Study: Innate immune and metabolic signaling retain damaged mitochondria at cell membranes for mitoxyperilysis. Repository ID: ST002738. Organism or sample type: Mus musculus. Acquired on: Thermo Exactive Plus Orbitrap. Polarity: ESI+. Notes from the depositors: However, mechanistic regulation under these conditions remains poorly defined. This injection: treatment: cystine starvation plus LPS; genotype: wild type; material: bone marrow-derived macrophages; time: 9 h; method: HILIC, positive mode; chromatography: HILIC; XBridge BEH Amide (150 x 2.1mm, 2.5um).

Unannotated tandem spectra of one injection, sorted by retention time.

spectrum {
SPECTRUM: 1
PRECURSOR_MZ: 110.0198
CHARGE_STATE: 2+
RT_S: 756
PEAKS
77.999, 90
87.004, 1000
96.009, 181
113.964, 247
131.974, 123
}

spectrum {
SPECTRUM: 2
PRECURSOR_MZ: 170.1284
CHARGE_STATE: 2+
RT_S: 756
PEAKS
59.061, 62
68.050, 80
70.065, 153
111.092, 1000
112.076, 43
134.060, 154
152.070, 803
170.129, 94
}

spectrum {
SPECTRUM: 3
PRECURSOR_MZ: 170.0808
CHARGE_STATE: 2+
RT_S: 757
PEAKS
59.061, 62
68.049, 81
70.065, 156
111.092, 1000
134.060, 151
152.070, 737
170.081, 129
}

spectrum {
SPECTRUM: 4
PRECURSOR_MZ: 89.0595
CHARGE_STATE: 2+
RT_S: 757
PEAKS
55.935, 76
72.937, 291
74.998, 119
75.496, 163
77.999, 80
84.003, 63
84.501, 81
86.506, 41
87.004, 1000
89.060, 100
90.948, 377
96.009, 184
99.948, 91
108.958, 259
}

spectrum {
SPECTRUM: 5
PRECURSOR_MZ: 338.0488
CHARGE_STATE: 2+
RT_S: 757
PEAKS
58.065, 1000
71.037, 198
81.070, 145
96.995, 126
114.037, 137
114.091, 126
123.117, 336
138.128, 360
160.043, 184
182.081, 195
183.085, 135
183.149, 199
242.284, 136
256.263, 172
}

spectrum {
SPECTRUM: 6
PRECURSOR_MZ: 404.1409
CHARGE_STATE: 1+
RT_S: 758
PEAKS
136.062, 1000
268.103, 65
}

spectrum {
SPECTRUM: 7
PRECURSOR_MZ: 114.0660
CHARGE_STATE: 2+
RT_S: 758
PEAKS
72.044, 15
72.937, 170
86.071, 121
90.948, 52
114.066, 1000
}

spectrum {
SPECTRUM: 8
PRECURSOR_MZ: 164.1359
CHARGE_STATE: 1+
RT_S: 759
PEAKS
72.937, 232
90.948, 166
99.948, 61
113.964, 1000
121.051, 46
131.974, 425
}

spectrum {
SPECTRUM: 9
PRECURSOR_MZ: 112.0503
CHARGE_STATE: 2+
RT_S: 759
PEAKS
69.045, 38
70.942, 16
70.958, 26
88.952, 10
88.968, 11
89.002, 36
94.040, 13
95.024, 96
98.007, 25
112.050, 1000
117.959, 9
}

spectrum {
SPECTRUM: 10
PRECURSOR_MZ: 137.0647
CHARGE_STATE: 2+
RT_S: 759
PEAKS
94.040, 698
110.035, 1000
119.035, 844
}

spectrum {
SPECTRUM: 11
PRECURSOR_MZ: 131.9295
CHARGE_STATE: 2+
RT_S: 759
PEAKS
62.929, 865
88.004, 58
90.903, 1000
108.914, 189
121.966, 707
126.924, 43
131.930, 100
149.940, 186
}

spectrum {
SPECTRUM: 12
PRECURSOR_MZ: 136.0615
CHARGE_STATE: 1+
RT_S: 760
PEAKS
119.035, 13
136.062, 1000
}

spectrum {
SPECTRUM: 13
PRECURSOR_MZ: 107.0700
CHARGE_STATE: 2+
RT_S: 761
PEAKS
63.044, 47
64.927, 42
71.068, 53
89.060, 1000
}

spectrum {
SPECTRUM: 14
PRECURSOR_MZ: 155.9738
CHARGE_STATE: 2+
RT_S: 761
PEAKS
58.065, 43
70.958, 354
72.937, 116
88.968, 113
90.948, 73
111.984, 381
129.995, 84
132.958, 945
150.969, 1000
155.974, 92
173.985, 55
}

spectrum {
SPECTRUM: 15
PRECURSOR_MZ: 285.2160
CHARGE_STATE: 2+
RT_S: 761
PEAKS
58.065, 1000
59.061, 44
82.065, 59
98.096, 89
110.096, 134
112.112, 49
140.143, 926
168.138, 106
285.217, 56
}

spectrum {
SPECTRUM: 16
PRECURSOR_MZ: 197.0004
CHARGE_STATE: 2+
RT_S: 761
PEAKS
70.958, 129
88.968, 78
111.984, 659
129.995, 224
132.958, 604
150.969, 1000
155.974, 719
173.985, 614
}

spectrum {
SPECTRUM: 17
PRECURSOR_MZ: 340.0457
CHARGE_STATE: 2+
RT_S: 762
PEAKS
112.050, 1000
113.048, 85
113.054, 396
114.066, 577
115.063, 64
115.069, 192
190.061, 135
191.065, 125
}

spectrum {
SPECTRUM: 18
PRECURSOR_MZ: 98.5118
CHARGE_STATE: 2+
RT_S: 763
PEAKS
56.050, 64
57.045, 111
72.937, 113
75.496, 41
77.999, 96
81.045, 58
87.004, 1000
87.506, 40
90.948, 104
96.009, 199
108.958, 77
113.964, 607
131.974, 295
}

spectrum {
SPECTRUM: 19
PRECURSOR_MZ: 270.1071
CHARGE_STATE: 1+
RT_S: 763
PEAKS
136.062, 1000
137.059, 111
137.065, 335
138.062, 98
138.068, 124
}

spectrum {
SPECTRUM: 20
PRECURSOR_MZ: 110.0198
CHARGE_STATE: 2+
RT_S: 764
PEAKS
77.999, 124
87.004, 1000
96.009, 121
113.964, 261
}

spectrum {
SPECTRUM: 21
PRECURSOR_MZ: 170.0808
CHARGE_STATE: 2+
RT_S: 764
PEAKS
59.061, 61
68.049, 79
70.065, 147
111.092, 1000
134.060, 139
152.070, 670
170.081, 118
}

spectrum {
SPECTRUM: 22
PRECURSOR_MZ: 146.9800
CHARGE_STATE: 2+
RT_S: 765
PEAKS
64.927, 163
105.954, 47
123.964, 1000
}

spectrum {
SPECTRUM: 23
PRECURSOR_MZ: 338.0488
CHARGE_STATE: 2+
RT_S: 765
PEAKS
58.065, 300
71.037, 935
73.034, 309
83.049, 241
95.085, 211
96.995, 371
114.915, 246
155.090, 233
160.043, 321
182.082, 1000
183.084, 253
225.010, 212
256.264, 304
297.203, 241
}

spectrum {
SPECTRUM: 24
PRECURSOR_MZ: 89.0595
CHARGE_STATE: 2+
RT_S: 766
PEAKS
55.935, 70
72.937, 322
74.998, 150
75.496, 153
77.999, 82
84.003, 62
84.501, 61
86.506, 45
87.004, 1000
89.060, 176
90.948, 355
96.009, 161
99.948, 72
108.958, 260
}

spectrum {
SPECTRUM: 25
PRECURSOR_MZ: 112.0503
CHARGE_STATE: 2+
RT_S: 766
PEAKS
69.045, 36
70.942, 15
70.958, 25
88.952, 12
88.968, 11
89.002, 45
94.040, 10
95.024, 100
98.007, 31
112.050, 1000
117.959, 10
}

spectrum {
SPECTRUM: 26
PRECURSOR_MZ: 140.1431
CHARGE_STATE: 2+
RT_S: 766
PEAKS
58.065, 1000
116.972, 124
140.143, 295
}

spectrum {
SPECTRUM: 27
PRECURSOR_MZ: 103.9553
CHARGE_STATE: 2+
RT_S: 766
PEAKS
62.929, 1000
121.966, 135
}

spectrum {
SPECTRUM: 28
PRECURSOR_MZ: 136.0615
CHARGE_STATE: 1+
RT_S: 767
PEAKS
119.035, 14
136.062, 1000
}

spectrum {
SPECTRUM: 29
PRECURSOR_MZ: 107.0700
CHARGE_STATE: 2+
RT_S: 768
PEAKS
63.044, 54
64.927, 56
89.060, 1000
107.070, 59
}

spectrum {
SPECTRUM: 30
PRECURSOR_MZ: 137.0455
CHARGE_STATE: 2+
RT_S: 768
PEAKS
94.040, 12
110.035, 11
119.035, 10
120.038, 6
137.046, 1000
}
